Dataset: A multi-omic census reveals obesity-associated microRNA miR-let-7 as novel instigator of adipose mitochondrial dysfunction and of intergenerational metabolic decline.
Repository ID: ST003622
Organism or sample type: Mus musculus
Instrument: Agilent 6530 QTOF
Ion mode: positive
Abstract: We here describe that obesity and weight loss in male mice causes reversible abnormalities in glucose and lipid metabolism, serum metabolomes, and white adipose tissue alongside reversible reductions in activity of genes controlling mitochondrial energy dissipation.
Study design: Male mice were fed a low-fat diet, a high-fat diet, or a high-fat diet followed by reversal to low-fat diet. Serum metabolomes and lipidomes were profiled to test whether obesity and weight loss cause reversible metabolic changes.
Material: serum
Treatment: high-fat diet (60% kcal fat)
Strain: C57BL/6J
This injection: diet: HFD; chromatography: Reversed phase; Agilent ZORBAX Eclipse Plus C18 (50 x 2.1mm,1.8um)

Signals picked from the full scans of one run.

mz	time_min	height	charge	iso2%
149.022	6.76	2.0e3	-	-
140.069	6.76	1.1e3	-	-
746.447	6.76	1.0e3	-	-
303.234	6.76	8.7e2	-	-
417.296	6.76	7.2e2	-	-
332.277	6.77	8.7e2	-	-
678.298	6.77	7.6e2	-	-
558.294	6.78	2.6e3	-	-
610.308	6.78	2.0e3	1	-
341.234	6.78	1.1e3	-	-
1039.670	6.78	8.9e2	-	-
341.274	6.78	7.0e2	-	-
363.214	6.78	2.5e3	-	-
281.245	6.78	9.8e2	-	-
351.215	6.78	9.3e2	-	-
443.310	6.79	8.0e2	-	-
1034.740	6.79	7.2e2	-	-
363.217	6.79	1.7e3	-	-
458.271	6.79	9.3e2	-	-
64.081	6.79	7.1e2	-	-
382.440	6.80	1.8e3	1	-
340.390	6.80	3.1e3	-	-
226.950	6.80	8.8e2	-	-
243.132	6.80	7.9e2	-	-
209.155	6.82	2.2e3	-	-
319.220	6.82	1.0e3	-	-
182.193	6.82	7.0e2	-	-
353.237	6.82	8.7e2	-	-
342.370	6.83	1.1e3	-	-
263.079	6.83	7.6e2	-	-
943.992	6.83	3.0e3	-	-
136.056	6.83	7.9e2	-	-
275.166	6.84	2.3e3	1	-
274.184	6.84	8.1e2	-	-
340.365	6.85	1.2e3	-	-
321.234	6.85	8.0e2	-	-
100.184	6.86	8.9e2	-	-
543.328	6.86	8.4e2	-	-
371.261	6.86	8.0e2	-	-
337.227	6.86	7.8e2	-	-
100.156	6.87	1.7e3	-	-
124.086	6.87	9.8e2	-	-
145.114	6.88	9.3e2	-	-
261.130	6.88	8.0e2	-	-
434.335	6.88	1.2e3	-	-
274.273	6.88	7.9e2	-	-
140.067	6.88	7.2e2	-	-
287.160	6.89	1.9e3	-	-
922.534	6.89	8.3e2	1	-
352.339	6.89	1.7e3	-	-
65.019	6.89	9.9e2	-	-
922.548	6.89	8.4e2	1	-
147.078	6.89	8.2e2	-	-
447.342	6.89	8.0e2	-	-
457.160	6.89	7.4e2	-	-
359.242	6.90	8.2e2	-	-
136.054	6.90	7.1e2	-	-
335.222	6.90	7.1e2	-	-
197.153	6.90	7.4e2	-	-
60.045	6.91	2.9e3	-	-
145.078	6.91	1.5e3	-	-
371.256	6.91	8.4e2	-	-
355.277	6.91	7.4e2	-	-
140.070	6.91	7.1e2	-	-
327.078	6.92	2.4e3	-	-
443.305	6.92	1.2e3	-	-
261.134	6.92	1.0e3	-	-
501.161	6.92	1.0e3	-	-
328.079	6.92	9.3e2	-	-
644.456	6.92	7.2e2	-	-
217.105	6.92	1.5e3	-	-
434.331	6.92	1.2e3	-	-
393.248	6.93	1.8e3	-	-
521.336	6.93	7.7e2	-	-
486.197	6.93	7.0e2	-	-
276.166	6.93	7.2e2	-	-
238.177	6.94	7.2e2	-	-
178.122	6.95	7.2e2	-	-
518.323	6.95	3.3e3	1	-
454.288	6.95	1.4e3	-	-
297.243	6.95	9.9e2	-	-
147.077	6.95	8.1e2	-	-
229.270	6.95	7.6e2	-	-
454.298	6.96	8.5e2	-	-
319.225	6.96	1.4e3	-	-
899.448	6.96	1.1e3	-	-
321.215	6.96	7.9e2	-	-
145.079	6.97	1.6e3	-	-
455.305	6.97	1.1e3	-	-
263.076	6.97	8.0e2	-	-
452.519	6.98	2.9e3	-	-
493.147	6.99	3.0e3	1	-
325.229	6.99	2.8e3	-	-
406.208	6.99	1.3e3	-	-
396.320	6.99	7.8e2	-	-
305.137	6.99	7.7e2	-	-
325.226	6.99	2.8e3	-	-
387.217	6.99	1.7e3	-	-
59.061	6.99	1.4e3	-	-
162.905	6.99	8.2e2	-	-
546.357	7.00	1.8e3	-	-
422.325	7.00	1.2e3	-	-
568.339	7.00	1.0e3	-	-
221.157	7.01	1.6e3	-	-
1020.774	7.01	7.4e2	-	-
238.179	7.02	1.0e3	-	-
118.086	7.02	8.6e2	-	-
167.032	7.02	7.0e2	-	-
426.317	7.02	6.9e2	-	-
980.592	7.03	7.7e2	-	-
867.485	7.03	7.7e2	1	-
90.508	7.04	1.4e3	-	-
480.241	7.04	1.3e3	-	-
447.346	7.04	1.0e3	-	-
340.359	7.04	1.5e3	-	-
862.527	7.04	1.1e3	1	-
276.168	7.05	7.1e2	-	-
226.953	7.05	1.5e3	-	-
342.370	7.05	1.2e3	-	-
229.271	7.05	8.1e2	-	-
459.271	7.05	7.0e2	-	-
100.183	7.06	9.0e2	-	-
860.609	7.06	1.7e3	1	-
923.011	7.06	1.6e3	-	-
458.276	7.06	1.0e3	-	-
124.087	7.07	9.4e2	-	-
862.520	7.07	8.6e2	-	-
145.116	7.07	8.0e2	-	-
143.958	7.08	1.2e3	-	-
182.190	7.08	1.2e3	-	-
257.304	7.08	8.1e2	-	-
406.201	7.08	1.4e3	-	-
291.252	7.08	1.4e3	-	-
480.235	7.08	1.4e3	-	-
330.262	7.08	1.2e3	-	-
396.330	7.08	1.0e3	-	-
100.187	7.08	8.2e2	-	-
405.292	7.08	7.8e2	-	-
313.236	7.09	4.1e3	-	-
352.311	7.09	2.8e3	1	-
329.205	7.09	8.6e2	-	-
357.261	7.09	2.7e3	-	-
327.381	7.09	2.7e3	-	-
352.317	7.09	2.6e3	-	-
308.281	7.09	2.5e3	1	-
335.274	7.09	1.4e3	-	-
485.192	7.10	1.5e3	-	-
401.284	7.10	8.7e2	-	-
309.277	7.10	7.5e2	-	-
228.269	7.10	2.9e3	-	-
392.171	7.10	1.5e3	-	-
314.253	7.10	7.8e2	-	-
997.688	7.11	1.0e3	-	-
273.164	7.11	7.8e2	-	-
243.131	7.11	7.1e2	-	-
121.139	7.12	2.2e3	-	-
455.306	7.12	8.4e2	-	-
586.310	7.12	2.4e3	1	-
534.299	7.12	1.5e3	1	-
654.302	7.12	1.3e3	-	-
186.981	7.12	9.8e2	-	-
337.228	7.12	8.1e2	-	-
182.193	7.13	8.8e2	-	-
267.174	7.13	7.8e2	-	-
831.416	7.14	1.4e3	-	-
261.131	7.14	1.0e3	-	-
1013.663	7.14	7.0e2	1	-
365.136	7.14	2.1e3	-	-
114.067	7.14	1.6e3	-	-
195.127	7.14	7.7e2	-	-
481.239	7.14	7.0e2	-	-
106.085	7.15	7.0e2	-	-
458.287	7.15	1.2e3	-	-
258.243	7.16	1.2e3	-	-
351.198	7.16	1.1e3	-	-
145.114	7.16	7.9e2	-	-
330.264	7.16	2.1e3	-	-
417.302	7.16	1.2e3	-	-
273.170	7.16	8.2e2	-	-
447.345	7.17	1.3e3	-	-
352.325	7.17	1.4e3	-	-
522.350	7.17	1.2e3	-	-
65.019	7.17	8.1e2	-	-
443.303	7.18	1.3e3	-	-
281.248	7.18	7.0e2	-	-
458.281	7.19	1.1e3	-	-
501.166	7.19	1.0e3	-	-
426.310	7.19	8.2e2	-	-
1038.628	7.19	7.5e2	1	-
620.429	7.19	7.1e2	-	-
399.251	7.20	1.7e3	-	-
455.307	7.20	9.9e2	-	-
158.154	7.20	9.7e2	-	-
576.410	7.20	9.6e2	-	-
522.356	7.20	9.4e2	-	-
920.564	7.20	1.1e3	1	-
258.240	7.21	1.1e3	-	-
135.002	7.21	8.0e2	-	-
534.292	7.21	6.9e2	-	-
959.967	7.21	9.3e2	-	-
178.121	7.21	8.2e2	-	-
528.409	7.21	7.6e2	-	-
195.123	7.22	8.4e2	-	-
484.384	7.22	1.3e3	-	-
458.277	7.22	1.2e3	-	-
147.073	7.23	9.1e2	-	-
122.093	7.24	1.6e3	-	-
327.381	7.24	2.7e3	-	-
440.358	7.24	2.1e3	-	-
901.428	7.24	1.5e3	-	-
445.316	7.24	1.0e3	-	-
896.465	7.24	7.9e2	-	-
405.283	7.24	7.6e2	-	-
396.330	7.25	2.1e3	-	-
401.288	7.25	1.9e3	-	-
406.279	7.25	1.8e3	-	-
406.203	7.25	1.7e3	-	-
158.962	7.25	1.1e3	-	-
384.355	7.25	7.6e2	-	-
357.261	7.25	1.9e3	-	-
447.343	7.25	1.3e3	-	-
291.250	7.25	9.2e2	-	-
335.277	7.25	8.1e2	-	-
229.270	7.25	7.2e2	-	-
352.314	7.26	2.0e3	-	-
434.334	7.26	1.9e3	-	-
313.234	7.26	1.9e3	-	-
308.279	7.26	1.5e3	-	-
373.236	7.27	7.4e2	-	-
261.132	7.27	1.4e3	-	-
100.184	7.27	8.9e2	-	-
173.078	7.27	8.8e2	-	-
99.969	7.27	8.4e2	-	-
118.087	7.27	8.3e2	-	-
147.113	7.27	7.3e2	-	-
143.959	7.28	1.6e3	-	-
458.285	7.28	1.0e3	-	-
184.985	7.28	4.3e3	-	-
227.126	7.28	2.3e3	-	-
186.981	7.28	1.6e3	-	-
147.078	7.28	1.5e3	-	-
342.373	7.28	1.3e3	-	-
434.190	7.28	7.6e2	-	-
121.139	7.29	2.3e3	-	-
122.091	7.29	1.7e3	-	-
100.157	7.29	1.7e3	-	-
410.348	7.29	1.3e3	-	-
122.094	7.30	1.7e3	-	-
415.302	7.30	1.1e3	1	-
263.076	7.30	9.1e2	-	-
298.348	7.30	8.1e2	-	-
205.087	7.30	3.6e3	-	-
150.027	7.30	1.1e3	-	-
371.280	7.30	1.0e3	-	-
430.913	7.31	7.5e2	-	-
226.952	7.31	2.0e3	-	-
229.274	7.31	7.0e2	-	-
417.297	7.32	1.5e3	-	-
366.322	7.32	1.2e3	-	-
100.183	7.32	8.4e2	-	-
294.181	7.32	8.9e2	-	-
158.965	7.33	1.2e3	-	-
917.407	7.33	1.0e3	-	-
276.171	7.33	1.0e3	-	-
426.316	7.33	8.4e2	-	-
135.004	7.33	7.5e2	-	-
943.992	7.33	3.0e3	-	-
923.013	7.33	1.7e3	-	-
182.190	7.33	1.2e3	-	-
422.327	7.35	1.7e3	-	-
279.164	7.35	1.3e3	-	-
391.289	7.35	9.4e2	-	-
978.610	7.35	7.0e2	1	-
257.300	7.35	9.1e2	-	-
861.611	7.36	7.1e2	-	-
894.492	7.36	7.0e2	-	-
406.199	7.36	1.5e3	-	-
352.334	7.36	7.1e2	-	-
899.440	7.37	1.1e3	-	-
391.283	7.37	9.8e2	-	-
457.274	7.37	3.7e3	-	-
901.422	7.37	2.6e3	1	22
896.468	7.38	1.3e3	1	-
917.397	7.38	1.1e3	1	-
257.304	7.38	9.8e2	-	-
405.299	7.38	7.4e2	-	-
90.936	7.38	7.0e2	-	-
319.225	7.38	1.2e3	-	-
114.070	7.40	1.3e3	-	-
145.077	7.40	1.3e3	-	-
352.340	7.41	8.7e2	-	-
426.312	7.41	7.7e2	-	-
147.078	7.41	7.2e2	-	-
369.126	7.41	2.2e3	-	-
458.284	7.41	1.1e3	-	-
407.210	7.41	8.1e2	-	-
263.078	7.41	8.1e2	-	-
379.260	7.42	9.6e2	-	-
341.280	7.42	9.3e2	-	-
861.616	7.42	8.5e2	-	-
279.159	7.42	7.0e2	-	-
544.338	7.43	2.0e3	1	-
480.235	7.43	1.2e3	-	-
522.355	7.43	3.4e3	1	-
898.608	7.43	1.1e3	-	-
723.510	7.43	8.3e2	-	-
727.458	7.43	8.2e2	-	-
229.270	7.43	7.9e2	-	-
767.534	7.44	1.0e3	-	-
195.122	7.44	7.9e2	-	-
391.285	7.44	1.0e3	-	-
448.350	7.44	7.2e2	-	-
854.581	7.45	3.5e3	1	25
422.319	7.45	1.4e3	-	-
122.090	7.45	1.3e3	-	-
294.180	7.45	8.1e2	-	-
130.159	7.46	4.0e3	-	-
422.326	7.46	1.4e3	-	-
276.169	7.46	1.0e3	-	-
178.121	7.46	7.0e2	-	-
815.513	7.46	2.7e3	1	-
90.977	7.46	2.5e3	-	-
100.156	7.46	1.4e3	-	-
360.338	7.46	7.7e2	-	-
459.272	7.46	7.4e2	-	-
443.303	7.47	1.7e3	-	-
831.487	7.47	1.2e3	1	-
383.201	7.47	9.9e2	-	-
875.514	7.47	7.5e2	-	-
261.128	7.47	1.1e3	-	-
217.105	7.48	1.5e3	-	-
771.486	7.48	3.6e3	1	17
787.462	7.48	1.6e3	1	-
458.277	7.48	1.3e3	-	-
319.228	7.48	7.1e2	-	-
478.294	7.49	8.2e2	-	-
341.285	7.49	1.3e3	-	-
483.251	7.49	9.4e2	-	-
304.301	7.49	8.7e2	-	-
406.202	7.50	1.6e3	-	-
743.434	7.50	1.6e3	1	-
417.303	7.50	1.2e3	-	-
501.164	7.50	8.7e2	-	-
273.169	7.50	7.4e2	-	-
727.457	7.51	3.5e3	1	-
485.191	7.51	1.3e3	-	-
276.166	7.51	8.6e2	-	-
366.323	7.51	8.0e2	-	-
263.076	7.51	7.1e2	-	-
339.270	7.52	8.5e2	-	-
699.403	7.52	1.1e3	1	-
147.980	7.52	1.0e3	-	-
683.433	7.53	3.0e3	1	17
699.409	7.53	1.3e3	1	-
472.322	7.53	1.1e3	-	-
379.262	7.53	7.7e2	-	-
341.355	7.53	7.3e2	-	-
522.352	7.53	1.6e3	-	-
229.271	7.53	7.7e2	-	-
639.406	7.54	2.5e3	1	-
458.277	7.54	1.1e3	-	-
655.380	7.54	8.9e2	-	-
916.419	7.54	8.6e2	-	-
458.338	7.54	8.2e2	-	-
430.915	7.54	7.1e2	-	-
441.193	7.54	2.4e3	1	-
426.302	7.54	1.0e3	-	-
276.170	7.54	9.4e2	-	-
901.437	7.54	8.5e2	1	-
294.181	7.54	7.6e2	-	-
298.348	7.54	7.2e2	-	-
595.378	7.55	1.6e3	1	-
895.487	7.55	1.4e3	-	-
428.301	7.55	1.2e3	-	-
429.307	7.55	7.6e2	-	-
1036.655	7.55	7.3e2	1	-
114.067	7.56	1.6e3	-	-
257.301	7.56	8.5e2	-	-
997.688	7.56	7.6e2	-	-
611.362	7.56	7.2e2	-	-
551.356	7.57	2.7e3	-	-
360.335	7.57	7.1e2	-	-
323.122	7.57	1.5e3	-	-
145.079	7.57	1.4e3	-	-
342.371	7.58	1.6e3	-	-
143.958	7.58	8.0e2	-	-
435.332	7.58	7.1e2	-	-
463.304	7.58	3.7e3	-	-
370.296	7.58	2.5e3	-	-
158.966	7.58	1.2e3	-	-
496.339	7.58	9.6e2	-	-
131.160	7.58	8.2e2	-	-
229.275	7.58	7.0e2	-	-
458.346	7.59	4.1e3	-	-
414.322	7.59	3.5e3	-	-
375.251	7.59	3.2e3	-	-
507.329	7.59	2.5e3	-	-
479.275	7.59	8.2e2	-	-
424.365	7.59	7.5e2	-	-
352.335	7.59	7.5e2	-	-
